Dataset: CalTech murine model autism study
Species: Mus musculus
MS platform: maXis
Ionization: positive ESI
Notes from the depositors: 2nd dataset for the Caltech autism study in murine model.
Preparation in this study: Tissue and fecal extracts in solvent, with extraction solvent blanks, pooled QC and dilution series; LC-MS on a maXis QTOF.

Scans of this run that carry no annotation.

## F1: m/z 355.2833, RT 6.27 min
5–30 %:
83.084 113.081 135.116 141.104 167.124 180.039 199.135 212.954 222.937 226.901 230.117 294.080 302.256 307.974 331.212 331.298 332.312 336.110 338.271 353.221
> 30 %:
263.234 355.279

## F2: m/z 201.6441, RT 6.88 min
5–30 %:
74.952 114.972 115.978 136.949 155.974 158.103 173.179 177.980 183.014 186.081 199.140
> 30 %:
173.199 179.127 187.967 188.135 190.132

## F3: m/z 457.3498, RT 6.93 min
≤ 5 %:
173.087 331.219 352.810 360.901 363.153 399.247 416.225 455.335
5–30 %:
188.961 199.995 293.054 329.018 356.197 356.250 364.207 365.818 367.202 368.190 374.230 376.925 422.274
> 30 %:
457.346

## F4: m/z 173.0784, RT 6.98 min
≤ 5 %:
108.914 130.058 139.013 144.093 155.972 167.952
5–30 %:
104.006 131.085 131.928 149.941
> 30 %:
173.079

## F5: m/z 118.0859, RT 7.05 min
5–30 %:
117.010 117.067 117.959
> 30 %:
118.085

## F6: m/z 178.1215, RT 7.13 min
≤ 5 %:
135.924
5–30 %:
82.071 94.012 119.052 134.992 155.935 159.085 172.993
> 30 %:
178.120

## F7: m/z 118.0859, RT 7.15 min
5–30 %:
86.010
> 30 %:
118.086

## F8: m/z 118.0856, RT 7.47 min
≤ 5 %:
76.935
> 30 %:
118.085

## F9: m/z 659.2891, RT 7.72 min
≤ 5 %:
400.021 414.087 421.305 617.900
5–30 %:
231.829 242.108 322.903 376.102 405.226 426.288 431.355 433.261 467.392 478.347 480.101 571.369 631.118 639.300 645.799 655.859 657.013
> 30 %:
659.285

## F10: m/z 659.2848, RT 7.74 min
≤ 5 %:
380.136 390.990 623.896 655.477
5–30 %:
80.947 185.071 313.287 405.253 405.810 410.751 430.778 459.314 477.852 501.680 520.513 527.904 542.765 563.769 565.160 619.190 643.485
> 30 %:
659.289

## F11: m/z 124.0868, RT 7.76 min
5–30 %:
90.019 100.033 104.057
> 30 %:
124.085

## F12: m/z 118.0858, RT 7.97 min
5–30 %:
96.071
> 30 %:
118.085

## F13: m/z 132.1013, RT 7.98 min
> 30 %:
86.095 87.106 97.006 107.011 111.021 119.021 120.026 127.970

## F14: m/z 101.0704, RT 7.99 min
≤ 5 %:
88.021
5–30 %:
94.943 97.026 98.005
> 30 %:
101.069

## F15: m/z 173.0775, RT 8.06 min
≤ 5 %:
131.079 148.942 149.960
5–30 %:
113.098 130.059 153.957
> 30 %:
173.077

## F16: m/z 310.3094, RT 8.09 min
5–30 %:
85.089 87.100 100.080 114.091 137.037 139.109 140.901 149.130 170.152 179.026 180.909 197.902 199.231 214.863 258.134 270.085 270.810 274.089 275.091 292.095 293.275
> 30 %:
310.313

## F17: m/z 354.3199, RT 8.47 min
5–30 %:
75.025 80.948 105.035 107.054 109.097 121.029 158.066 196.066 213.111 238.168 251.076 271.093 284.893 285.261 290.826 294.959 295.276 332.311 352.196
> 30 %:
313.287 331.304 354.316

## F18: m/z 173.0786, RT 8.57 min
≤ 5 %:
155.040
5–30 %:
126.085 130.063
> 30 %:
173.078

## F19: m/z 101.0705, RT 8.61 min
5–30 %:
98.011
> 30 %:
101.070

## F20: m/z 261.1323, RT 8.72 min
5–30 %:
80.945 147.082 193.143 197.015 216.068 217.022 220.969 229.035 231.020 233.898 239.009 245.062 245.156
> 30 %:
261.132

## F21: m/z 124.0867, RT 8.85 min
≤ 5 %:
115.965
> 30 %:
124.086

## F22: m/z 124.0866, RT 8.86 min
≤ 5 %:
124.120
5–30 %:
123.054 123.091 123.967 124.042
> 30 %:
124.086

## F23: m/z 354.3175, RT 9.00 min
5–30 %:
75.029 81.072 93.034 127.050 161.137 205.166 216.927 244.104 248.201 262.196 289.250 313.293 314.292 315.228 318.927 332.291 332.314 332.771 333.307 349.316
> 30 %:
331.301 354.322

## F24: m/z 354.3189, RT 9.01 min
5–30 %:
77.004 80.947 95.010 103.029 117.072 135.085 169.202 178.051 181.123 184.072 185.902 260.957 295.277 313.299 316.094 332.285 332.306 332.888 333.310 335.898
> 30 %:
331.305 354.317

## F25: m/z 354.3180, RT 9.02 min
5–30 %:
75.026 90.054 93.025 95.008 99.085 107.052 111.121 117.072 167.113 210.958 222.056 240.838 264.270 287.239 312.811 313.294 330.887 332.311 334.010 349.316
> 30 %:
331.301 354.319

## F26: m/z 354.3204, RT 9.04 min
5–30 %:
93.026 95.011 97.030 115.051 115.963 131.077 132.986 135.085 145.099 150.101 184.078 184.889 197.148 283.951 295.282 313.901 314.269 349.308 352.141
> 30 %:
331.302 332.304 354.316

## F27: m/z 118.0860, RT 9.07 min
5–30 %:
116.970 117.958 118.014
> 30 %:
118.086

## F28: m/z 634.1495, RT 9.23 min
≤ 5 %:
258.926 286.005 314.276 371.106 374.090 462.745 474.788 542.956 582.701 627.646 629.440
5–30 %:
288.839 302.223 321.138 357.018 422.753 478.680 526.642 534.272 567.985 601.675
> 30 %:
634.150

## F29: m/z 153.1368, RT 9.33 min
5–30 %:
112.061 124.088 142.971
> 30 %:
153.139

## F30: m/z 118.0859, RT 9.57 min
5–30 %:
94.944
> 30 %:
118.087

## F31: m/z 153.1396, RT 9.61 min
≤ 5 %:
135.925
5–30 %:
111.095 126.940 128.053 130.976
> 30 %:
153.139

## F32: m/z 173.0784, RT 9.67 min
≤ 5 %:
130.060 155.944
> 30 %:
173.079

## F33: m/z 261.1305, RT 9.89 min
5–30 %:
80.947 169.092 220.098 233.898
> 30 %:
261.132

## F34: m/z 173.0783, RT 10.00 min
≤ 5 %:
93.974 149.944 150.117 150.959
5–30 %:
130.055 131.926 133.935 137.049 151.945
> 30 %:
173.077

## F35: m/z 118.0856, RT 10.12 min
≤ 5 %:
116.967
5–30 %:
117.086 118.045
> 30 %:
118.086

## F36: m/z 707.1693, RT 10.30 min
5–30 %:
184.073 185.889 223.066 265.167 285.006 297.072 312.831 356.079 371.094 373.031 382.997 391.075 415.937 445.120 446.285 464.278 544.770 568.362 607.802 704.183 705.479
> 30 %:
707.164

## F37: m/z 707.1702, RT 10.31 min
5–30 %:
184.071 218.080 220.992 223.066 249.908 296.856 355.819 370.940 371.064 371.095 372.111 379.877 398.312 404.017 424.213 430.081 447.104 622.590 649.508 704.582 705.472
> 30 %:
707.166

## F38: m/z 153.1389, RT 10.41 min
5–30 %:
144.976
> 30 %:
153.139

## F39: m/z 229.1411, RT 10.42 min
5–30 %:
119.969 144.078 145.952 151.088 163.975 168.982 174.101 204.969 221.981
> 30 %:
229.142

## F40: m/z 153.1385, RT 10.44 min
≤ 5 %:
130.979
5–30 %:
112.053 121.020
> 30 %:
153.136

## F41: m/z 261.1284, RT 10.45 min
≤ 5 %:
184.891
5–30 %:
80.953 90.974 203.117 233.902 238.888
> 30 %:
261.130

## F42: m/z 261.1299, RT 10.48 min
5–30 %:
160.087 185.879 188.982 194.010 220.867 228.069
> 30 %:
261.131

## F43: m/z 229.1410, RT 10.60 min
5–30 %:
119.975 145.955 163.966 181.975 182.869 186.946 200.968 204.996
> 30 %:
229.141

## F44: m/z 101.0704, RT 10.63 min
5–30 %:
98.007
> 30 %:
101.069

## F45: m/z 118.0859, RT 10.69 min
5–30 %:
76.932
> 30 %:
118.085

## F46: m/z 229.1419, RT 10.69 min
≤ 5 %:
147.956 188.116
5–30 %:
163.938 163.965 186.984
> 30 %:
229.139

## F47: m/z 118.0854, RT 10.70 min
5–30 %:
116.971 117.079 117.959
> 30 %:
118.085

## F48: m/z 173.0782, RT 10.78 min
≤ 5 %:
130.061
> 30 %:
173.078

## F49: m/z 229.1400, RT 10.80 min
≤ 5 %:
160.107
5–30 %:
81.045 93.057 116.965 119.971 145.039 145.949 149.069 156.929 163.963 181.972 186.082 220.895
> 30 %:
229.141

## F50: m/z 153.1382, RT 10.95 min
5–30 %:
94.066 123.078 124.088
> 30 %:
153.140

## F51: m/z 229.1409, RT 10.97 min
≤ 5 %:
185.105
5–30 %:
108.041 118.966 149.071 156.050 169.076 172.118 181.979 184.885 185.164 186.063 187.120 211.211
> 30 %:
229.141

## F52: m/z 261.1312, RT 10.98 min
≤ 5 %:
204.057
5–30 %:
80.949 121.088 126.966 137.060 145.097 184.033 186.117 207.090 220.833 225.886 233.895 236.014 240.867
> 30 %:
261.129

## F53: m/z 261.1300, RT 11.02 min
≤ 5 %:
228.896 255.748
5–30 %:
150.073 152.092 217.163 228.061 233.885 234.181 244.118 257.866 259.165
> 30 %:
261.131

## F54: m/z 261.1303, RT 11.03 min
5–30 %:
80.949 174.944 184.891 199.061 208.890 220.859 259.115
> 30 %:
261.132

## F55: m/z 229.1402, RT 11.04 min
≤ 5 %:
163.950
5–30 %:
119.976 147.087 147.954 149.071 162.099 165.127 200.970 227.126
> 30 %:
229.141

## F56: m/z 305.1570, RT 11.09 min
5–30 %:
82.944 91.051 101.073 138.907 146.999 171.015 203.146 212.081 212.241 226.896 238.039 244.074 247.095 261.164 261.892 262.851
> 30 %:
80.948 303.139 305.156

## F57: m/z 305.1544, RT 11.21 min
≤ 5 %:
300.900
5–30 %:
126.058 162.900 180.925 212.236 223.175 226.891 233.896 235.057 236.121 252.905 262.824 280.074
> 30 %:
305.156

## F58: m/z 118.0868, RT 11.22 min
≤ 5 %:
117.962
5–30 %:
116.875 116.969 117.143 118.054 118.121
> 30 %:
118.086

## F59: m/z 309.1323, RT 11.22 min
5–30 %:
80.946 133.933 147.125 168.039 190.019 196.061 271.153 292.083 293.178 305.716 307.160 307.186 307.313
> 30 %:
309.132

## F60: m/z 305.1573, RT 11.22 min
5–30 %:
80.948 82.944 112.140 138.896 145.005 151.087 185.074 193.909 211.957 262.829 267.059 279.899
> 30 %:
305.160

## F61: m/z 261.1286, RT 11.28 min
≤ 5 %:
80.945 120.081 226.892 259.111
5–30 %:
146.098 205.127
> 30 %:
261.129

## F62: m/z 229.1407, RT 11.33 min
5–30 %:
119.975 149.075 155.974 160.973 163.962 192.875 211.129 212.133
> 30 %:
229.142

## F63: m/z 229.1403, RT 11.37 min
≤ 5 %:
148.084 189.116 206.905
5–30 %:
129.054 136.098 144.959 145.952 163.964 181.139 184.891 190.883 199.136 211.129 213.115
> 30 %:
229.143
